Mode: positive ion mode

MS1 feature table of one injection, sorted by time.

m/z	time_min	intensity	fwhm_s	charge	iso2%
150.113	3.60	9.0e4	30	-	-
180.078	3.63	3.8e5	12	-	-
343.113	3.63	2.2e5	55	-	-
150.076	3.63	2.1e5	36	-	-
336.109	3.63	2.1e5	62	-	-
394.114	3.63	1.3e5	70	-	-
250.092	3.63	7.4e4	37	-	-
284.294	3.63	7.4e4	36	-	-
142.086	3.63	6.4e4	24	-	-
147.092	3.63	6.4e4	48	-	-
123.100	3.63	6.0e4	39	-	-
169.097	3.63	5.9e4	27	-	-
383.217	3.63	5.1e4	18	-	-
231.124	3.63	4.4e4	9	-	-
72.044	3.65	2.2e5	12	-	-
340.104	3.65	1.6e5	39	-	-
213.087	3.65	8.0e4	22	-	-
224.128	3.65	6.5e4	11	-	-
516.173	3.68	1.4e5	18	-	-
111.055	3.68	7.6e4	54	-	-
86.060	3.68	6.1e4	10	-	-
686.191	3.70	1.2e5	31	-	-
508.075	3.70	8.4e4	55	-	-
249.108	3.70	5.2e4	21	-	-
337.128	3.73	2.1e5	25	-	-
180.074	3.73	1.8e5	34	-	-
633.186	3.73	1.5e5	30	-	-
488.178	3.73	1.3e5	40	-	-
243.097	3.73	1.1e5	71	-	-
253.111	3.73	8.1e4	16	-	-
217.064	3.73	8.1e4	27	-	-
116.143	3.73	8.1e4	43	-	-
230.066	3.73	7.4e4	55	-	-
645.183	3.73	5.9e4	18	-	-
163.075	3.73	5.9e4	31	-	-
664.210	3.75	1.8e5	30	-	-
180.099	3.75	1.3e5	65	-	-
646.179	3.75	1.2e5	45	-	-
180.071	3.75	7.5e4	9	-	-
531.053	3.75	7.5e4	24	-	-
366.119	3.78	4.1e5	40	-	-
368.098	3.78	1.4e5	10	-	-
365.123	3.78	9.8e4	42	-	-
672.176	3.78	8.9e4	34	-	-
237.169	3.78	7.5e4	19	-	-
442.099	3.80	1.0e5	25	-	-
331.002	3.80	6.0e4	19	-	-
100.076	3.80	5.2e4	16	-	-
143.154	3.83	9.2e4	55	-	-
406.078	3.83	7.3e4	37	-	-
355.139	3.83	7.1e4	16	-	-
949.164	3.83	6.3e4	39	-	-
231.124	3.83	6.1e4	18	-	-
632.183	3.85	3.9e5	37	-	-
72.044	3.85	2.8e5	12	-	-
356.135	3.85	2.7e5	21	-	-
506.171	3.85	1.5e5	84	-	-
544.168	3.85	1.3e5	28	-	-
631.186	3.85	1.1e5	37	-	-
74.060	3.85	9.7e4	87	-	-
200.091	3.85	9.2e4	22	-	-
283.063	3.85	8.4e4	13	-	-
592.115	3.85	7.9e4	10	-	-
301.102	3.85	7.7e4	76	-	-
125.090	3.85	6.2e4	22	-	-
110.024	3.85	4.9e4	10	-	-
181.084	3.88	3.0e5	43	-	-
220.081	3.88	2.0e5	76	-	-
215.102	3.88	1.7e5	45	-	-
384.130	3.88	1.1e5	12	-	-
604.189	3.88	1.0e5	36	-	-
128.034	3.88	7.0e4	18	-	-
835.602	3.88	4.6e4	7	-	-
650.194	3.90	3.6e5	33	1	-
284.060	3.90	2.7e5	39	-	-
497.142	3.90	1.5e5	56	-	-
126.055	3.90	1.1e5	61	-	-
434.312	3.90	9.6e4	33	-	-
590.173	3.90	9.3e4	33	-	-
766.572	3.90	5.9e4	9	-	-
302.070	3.90	5.3e4	9	-	-
206.083	3.93	1.7e5	39	-	-
287.087	3.93	1.1e5	24	-	-
368.135	3.93	1.0e5	19	-	-
388.073	3.93	9.2e4	51	-	-
403.044	3.93	8.9e4	48	-	-
510.074	3.93	8.3e4	16	-	-
658.180	3.93	8.0e4	10	-	-
283.121	3.93	6.8e4	28	-	-
383.217	3.93	6.1e4	7	-	-
422.144	3.93	5.7e4	10	-	-
136.062	3.95	4.0e5	28	-	-
180.066	3.95	1.1e5	43	-	-
649.197	3.95	9.1e4	30	-	-
673.178	3.95	8.4e4	36	-	-
420.094	3.98	2.5e5	59	-	-
481.194	3.98	1.4e5	33	-	-
488.105	3.98	1.2e5	39	-	-
180.102	3.98	8.4e4	15	-	-
419.097	3.98	8.2e4	46	-	-
237.169	3.98	7.6e4	34	-	-
435.093	3.98	7.0e4	12	-	-
753.560	3.98	5.3e4	10	-	-
180.150	4.00	2.3e5	33	-	-
421.077	4.00	1.5e5	49	-	-
290.123	4.00	9.1e4	46	-	-
144.079	4.00	7.9e4	16	-	-
560.163	4.00	7.0e4	36	-	-
88.039	4.03	1.3e5	57	-	-
509.129	4.03	9.1e4	45	-	-
429.102	4.03	8.1e4	6	-	-
138.056	4.05	2.2e5	21	-	-
386.073	4.05	2.0e5	51	-	-
144.066	4.05	1.3e5	197	-	-
491.150	4.05	1.1e5	45	-	-
426.141	4.05	9.3e4	52	-	-
496.146	4.05	8.4e4	58	-	-
338.107	4.05	7.2e4	18	-	-
513.142	4.05	6.2e4	21	-	-
221.065	4.05	4.9e4	9	-	-
674.173	4.08	1.7e5	28	-	-
210.133	4.08	1.4e5	27	-	-
440.108	4.08	1.0e5	45	-	-
835.602	4.08	8.7e4	24	-	-
514.083	4.08	8.3e4	60	-	-
790.558	4.08	7.8e4	24	-	-
394.097	4.08	7.4e4	12	-	-
766.536	4.08	6.0e4	19	-	-
213.087	4.08	5.7e4	9	-	-
180.080	4.10	3.7e5	16	-	-
515.079	4.10	1.8e5	110	-	-
180.025	4.10	1.7e5	15	-	-
143.034	4.10	1.4e5	94	-	-
137.035	4.10	1.3e5	31	-	-
739.151	4.10	9.4e4	28	-	-
642.148	4.10	8.0e4	12	-	-
734.194	4.10	7.6e4	25	-	-
468.151	4.10	7.3e4	28	-	-
780.551	4.10	6.7e4	21	-	-
240.142	4.10	6.7e4	28	-	-
568.149	4.10	6.5e4	9	-	-
229.199	4.10	5.8e4	40	-	-
87.623	4.10	5.2e4	13	-	-
509.071	4.13	2.6e5	58	-	-
453.103	4.13	1.4e5	33	-	-
477.044	4.13	1.3e5	62	-	-
112.039	4.13	1.1e5	27	-	-
679.129	4.13	1.0e5	27	-	-
376.259	4.13	9.1e4	27	-	-
129.103	4.13	8.9e4	9	-	-
236.076	4.13	6.7e4	43	-	-
618.167	4.15	3.2e5	37	1	-
167.045	4.15	2.0e5	25	-	-
504.173	4.15	1.9e5	67	-	-
806.568	4.15	1.6e5	34	-	-
700.153	4.15	1.6e5	24	-	-
187.041	4.15	1.3e5	112	-	-
656.164	4.15	1.2e5	46	-	-
530.078	4.15	1.1e5	34	-	-
191.066	4.15	1.0e5	30	-	-
830.568	4.15	8.5e4	24	-	-
514.138	4.15	8.3e4	9	-	-
837.616	4.15	7.5e4	37	-	-
524.371	4.15	7.4e4	21	-	-
313.175	4.15	7.3e4	66	-	-
473.264	4.15	7.1e4	36	-	-
87.399	4.15	6.5e4	37	-	-
229.051	4.15	5.6e4	21	-	-
266.086	4.15	5.6e4	15	-	-
492.100	4.18	4.4e5	60	-	-
262.092	4.18	1.0e5	89	-	-
699.157	4.18	8.0e4	6	-	-
257.076	4.20	2.7e5	43	-	-
454.099	4.20	2.5e5	28	-	-
460.074	4.20	1.9e5	57	-	-
718.163	4.20	1.7e5	21	-	-
218.138	4.20	1.4e5	24	-	-
586.224	4.20	1.3e5	49	-	-
588.158	4.20	1.0e5	19	-	-
466.135	4.20	9.5e4	13	-	-
310.112	4.20	8.8e4	48	-	-
310.093	4.20	8.6e4	19	-	-
287.056	4.20	8.6e4	61	-	-
479.132	4.20	8.3e4	28	-	-
184.073	4.20	8.1e4	43	-	-
833.586	4.20	8.1e4	36	-	-
756.551	4.20	7.9e4	15	-	-
717.167	4.20	7.1e4	13	-	-
402.070	4.20	7.0e4	30	-	-
766.572	4.20	6.6e4	10	-	-
655.168	4.20	6.0e4	16	-	-
344.044	4.23	3.6e5	47	-	-
347.077	4.23	2.4e5	73	-	-
261.108	4.23	1.3e5	36	-	-
723.120	4.23	1.0e5	36	-	-
502.084	4.23	8.5e4	16	-	-
775.601	4.23	7.3e4	25	-	-
612.137	4.23	7.2e4	18	-	-
430.063	4.23	6.3e4	16	-	-
616.151	4.23	6.2e4	9	-	-
116.143	4.23	5.7e4	9	-	-
412.088	4.25	2.1e5	30	-	-
384.119	4.25	2.1e5	45	-	-
569.210	4.25	1.7e5	50	-	-
233.046	4.25	1.5e5	51	-	-
632.146	4.25	1.4e5	30	-	-
567.135	4.25	1.2e5	39	-	-
315.051	4.25	1.1e5	27	-	-
422.022	4.25	9.9e4	55	-	-
468.134	4.25	9.7e4	12	-	-
730.537	4.25	9.3e4	43	-	-
128.034	4.25	8.9e4	24	-	-
814.686	4.25	8.8e4	21	-	-
425.092	4.25	8.7e4	59	-	-
473.140	4.25	8.4e4	47	-	-
707.539	4.25	7.8e4	31	-	-
172.060	4.25	7.0e4	10	-	-
86.060	4.25	5.7e4	27	-	-
486.125	4.27	4.5e5	24	-	-
458.119	4.27	3.3e5	55	-	-
189.039	4.27	2.2e5	74	-	-
290.086	4.27	2.1e5	104	-	-
574.068	4.27	1.2e5	39	-	-
572.162	4.27	1.0e5	98	-	-
705.109	4.27	9.8e4	19	-	-
412.112	4.27	9.3e4	53	-	-
447.034	4.27	8.9e4	22	-	-
526.157	4.27	7.4e4	9	-	-
118.082	4.27	6.8e4	10	-	-
456.081	4.27	6.5e4	13	-	-
190.034	4.27	5.9e4	13	-	-
431.060	4.30	2.7e5	31	-	-
586.140	4.30	2.3e5	28	-	-
568.130	4.30	1.5e5	52	-	-
423.092	4.30	1.4e5	50	-	-
527.153	4.30	1.2e5	24	-	-
485.129	4.30	1.1e5	19	-	-
246.060	4.30	9.7e4	21	-	-
317.097	4.30	7.1e4	24	-	-
241.154	4.32	2.9e5	45	-	-
512.142	4.32	1.9e5	50	-	-
556.131	4.32	1.9e5	36	-	-
158.190	4.32	1.0e5	61	-	-
278.087	4.32	9.6e4	194	-	-
440.084	4.32	8.1e4	42	-	-
600.157	4.35	2.5e5	65	-	-
491.024	4.35	2.1e5	36	-	-
467.131	4.35	2.0e5	27	-	-
241.074	4.35	1.9e5	31	-	-
311.037	4.35	1.9e5	51	-	-
261.000	4.35	1.7e5	47	-	-
635.195	4.35	1.5e5	30	-	-
202.107	4.35	1.3e5	58	-	-
472.111	4.35	1.1e5	19	-	-
396.113	4.35	1.0e5	74	-	-
272.076	4.35	6.4e4	36	-	-
229.154	4.37	8.3e4	55	-	-
155.045	4.40	1.6e5	31	-	-
590.189	4.40	1.3e5	25	-	-
157.013	4.40	9.4e4	51	-	-
490.027	4.40	7.0e4	15	-	-
600.121	4.42	2.1e5	36	-	-
613.194	4.42	1.8e5	21	-	-
166.079	4.42	1.5e5	9	-	-
193.083	4.42	1.1e5	33	-	-
573.161	4.42	9.4e4	15	-	-
466.135	4.42	7.5e4	15	-	-
599.125	4.42	5.8e4	12	-	-
618.186	4.45	3.6e5	22	1	-
217.140	4.45	3.3e5	30	-	-
530.168	4.45	3.1e5	22	-	-
574.157	4.45	3.0e5	21	-	-
596.184	4.45	2.3e5	24	-	-
472.097	4.45	2.3e5	31	-	-
474.053	4.45	2.1e5	36	-	-
145.030	4.45	1.8e5	80	-	-
644.204	4.45	1.8e5	24	-	-
539.198	4.45	1.7e5	19	-	-
215.139	4.45	1.5e5	42	-	-
583.187	4.45	1.5e5	21	-	-
586.159	4.45	1.5e5	15	-	-
629.213	4.45	1.3e5	27	-	-
508.194	4.45	1.2e5	22	-	-
556.189	4.45	1.1e5	24	-	-
634.178	4.45	1.0e5	19	-	-
367.103	4.45	7.8e4	21	-	-
163.075	4.45	6.5e4	7	-	-
529.169	4.47	3.4e5	46	-	-
645.221	4.47	3.1e5	21	-	-
558.164	4.47	2.1e5	22	-	-
176.105	4.47	2.0e5	12	-	-
216.086	4.47	2.0e5	46	-	-
450.141	4.47	1.6e5	42	-	-
166.094	4.47	1.5e5	27	-	-
160.043	4.47	1.5e5	37	-	-
398.150	4.47	1.3e5	30	-	-
668.202	4.47	1.3e5	28	-	-
207.113	4.47	1.1e5	31	-	-
617.187	4.47	1.1e5	28	-	-
624.166	4.47	9.9e4	13	-	-
160.060	4.47	8.4e4	33	-	-
176.092	4.47	7.8e4	12	-	-
546.162	4.47	7.3e4	13	-	-
604.167	4.50	3.7e5	24	1	-
131.049	4.50	1.6e5	25	-	-
171.103	4.50	1.2e5	30	-	-
103.054	4.50	1.2e5	28	-	-
187.180	4.50	9.7e4	33	-	-
420.201	4.50	9.7e4	28	-	-
114.073	4.50	9.2e4	28	-	-
625.246	4.50	7.1e4	7	-	-
627.176	4.52	3.6e5	24	-	-
140.079	4.52	3.2e5	28	-	-
158.090	4.52	2.5e5	28	-	-
347.108	4.52	2.5e5	36	-	-
617.149	4.52	2.0e5	21	-	-
577.176	4.52	1.9e5	31	-	-
627.212	4.52	1.9e5	27	-	-
343.048	4.52	1.2e5	50	-	-
463.158	4.52	1.0e5	37	-	-
266.067	4.52	1.0e5	33	-	-
354.102	4.52	1.0e5	49	-	-
630.188	4.52	9.4e4	25	-	-
306.081	4.52	7.9e4	46	-	-
663.247	4.52	7.7e4	12	-	-
557.166	4.52	7.1e4	30	-	-
207.017	4.52	6.8e4	13	-	-
111.081	4.55	3.7e5	28	-	-
585.202	4.55	3.0e5	57	-	-
296.114	4.55	2.2e5	27	-	-
629.176	4.55	2.0e5	25	-	-
149.060	4.55	1.3e5	36	-	-
152.108	4.55	1.2e5	27	-	-
512.124	4.55	1.2e5	25	-	-
811.299	4.55	1.1e5	16	-	-
190.086	4.55	1.0e5	37	-	-
128.108	4.55	8.5e4	21	-	-
484.146	4.55	7.9e4	30	-	-
595.186	4.55	7.4e4	10	-	-
133.050	4.55	7.3e4	19	-	-
91.054	4.55	7.0e4	13	-	-
600.216	4.57	2.1e5	28	-	-
118.065	4.57	1.6e5	33	-	-
567.192	4.57	1.3e5	31	-	-
615.198	4.57	1.1e5	22	-	-
101.060	4.57	7.7e4	211	-	-
125.098	4.57	7.6e4	12	-	-
541.198	4.57	6.6e4	18	-	-
575.176	4.60	1.4e5	33	-	-
227.139	4.60	1.0e5	43	-	-
599.218	4.60	9.3e4	22	-	-
290.123	4.60	8.4e4	111	-	-
658.143	4.60	8.4e4	31	-	-
121.069	4.60	7.1e4	25	-	-
176.120	4.62	2.1e5	37	-	-
199.116	4.62	2.0e5	28	-	-
660.236	4.62	1.2e5	33	-	-
129.110	4.62	1.2e5	21	-	-
129.100	4.62	1.2e5	25	-	-
334.093	4.62	8.6e4	52	-	-
242.100	4.62	8.5e4	46	-	-
435.182	4.62	8.1e4	28	-	-
587.201	4.64	1.5e5	31	-	-
176.051	4.64	1.3e5	28	-	-
368.099	4.67	2.3e5	30	-	-
455.132	4.67	2.1e5	53	-	-
500.141	4.67	9.8e4	49	-	-
394.097	4.67	7.1e4	31	-	-
423.128	4.67	7.1e4	21	-	-
553.190	4.67	6.4e4	12	-	-
163.075	4.67	6.1e4	219	-	-
261.071	4.69	1.8e5	45	-	-
205.051	4.69	1.8e5	60	-	-
207.069	4.69	1.5e5	45	-	-
497.032	4.69	1.1e5	25	-	-
213.160	4.69	9.9e4	88	-	-
663.099	4.69	9.6e4	33	-	-
190.050	4.69	7.0e4	270	-	-
383.217	4.69	5.8e4	70	-	-
400.065	4.72	1.1e5	28	-	-
379.087	4.72	1.1e5	45	-	-
477.065	4.72	9.9e4	33	-	-
157.013	4.72	7.0e4	27	-	-
377.087	4.74	1.4e5	39	-	-
370.097	4.74	8.5e4	21	-	-
240.142	4.74	6.5e4	28	-	-
162.998	4.74	5.9e4	12	-	-
395.110	4.74	5.4e4	15	-	-
224.076	4.77	4.6e5	148	-	-
231.097	4.77	2.5e5	36	-	-
206.048	4.77	2.3e5	51	-	-
194.085	4.77	2.0e5	142	-	-
284.294	4.77	9.4e4	79	-	-
616.151	4.77	9.3e4	48	-	-
472.111	4.77	8.2e4	22	-	-
486.161	4.77	8.0e4	36	-	-
85.028	4.77	7.0e4	112	-	-
235.092	4.77	7.0e4	63	-	-
439.123	4.77	5.7e4	15	-	-
430.125	4.79	3.0e5	49	-	-
